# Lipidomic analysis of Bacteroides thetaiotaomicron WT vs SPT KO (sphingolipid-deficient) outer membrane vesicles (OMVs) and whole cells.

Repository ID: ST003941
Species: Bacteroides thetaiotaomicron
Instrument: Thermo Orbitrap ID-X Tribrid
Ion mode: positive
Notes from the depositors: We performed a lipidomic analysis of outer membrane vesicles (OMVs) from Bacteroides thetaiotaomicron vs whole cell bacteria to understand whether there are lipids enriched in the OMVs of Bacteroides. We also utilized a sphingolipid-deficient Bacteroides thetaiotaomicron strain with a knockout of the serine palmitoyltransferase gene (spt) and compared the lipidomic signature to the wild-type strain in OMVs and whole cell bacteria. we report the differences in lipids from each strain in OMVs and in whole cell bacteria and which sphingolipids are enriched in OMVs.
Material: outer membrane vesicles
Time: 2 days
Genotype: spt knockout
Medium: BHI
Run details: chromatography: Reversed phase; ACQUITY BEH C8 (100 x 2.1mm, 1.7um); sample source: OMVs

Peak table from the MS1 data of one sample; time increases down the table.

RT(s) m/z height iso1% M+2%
811 716.789 8.8e4 - -
811 829.749 7.3e4 - -
811 647.811 7.3e4 - -
811 656.798 7.1e4 - -
811 447.347 6.9e4 - -
811 614.805 6.1e4 - -
811 742.768 5.3e4 - -
811 454.867 2.4e5 - -
811 632.823 2.0e5 - -
811 579.823 1.3e5 - -
811 796.770 1.1e5 - -
811 771.775 7.4e4 - -
811 525.851 6.4e4 - -
811 529.821 5.8e4 - -
811 237.164 5.2e4 - -
812 762.780 9.6e4 - -
812 690.789 8.3e4 - -
812 528.842 6.6e4 - -
812 559.845 6.0e4 - -
812 839.739 5.9e4 - -
812 566.824 8.2e4 - -
812 926.728 7.1e4 - -
812 571.856 6.7e4 - -
812 518.860 6.6e4 - -
812 332.892 3.0e5 - -
812 232.928 2.1e5 - -
812 660.795 1.8e5 - -
812 522.897 1.5e5 - -
812 630.841 1.4e5 - -
812 456.864 1.2e5 - -
812 543.824 8.3e4 - -
812 416.856 8.0e4 - -
812 594.800 6.7e4 - -
812 558.868 5.6e4 - -
812 1042.670 5.6e4 - -
812 1026.684 5.3e4 - -
813 638.840 2.1e5 - -
813 790.753 1.1e5 - -
813 674.811 8.9e4 - -
813 860.734 8.5e4 - -
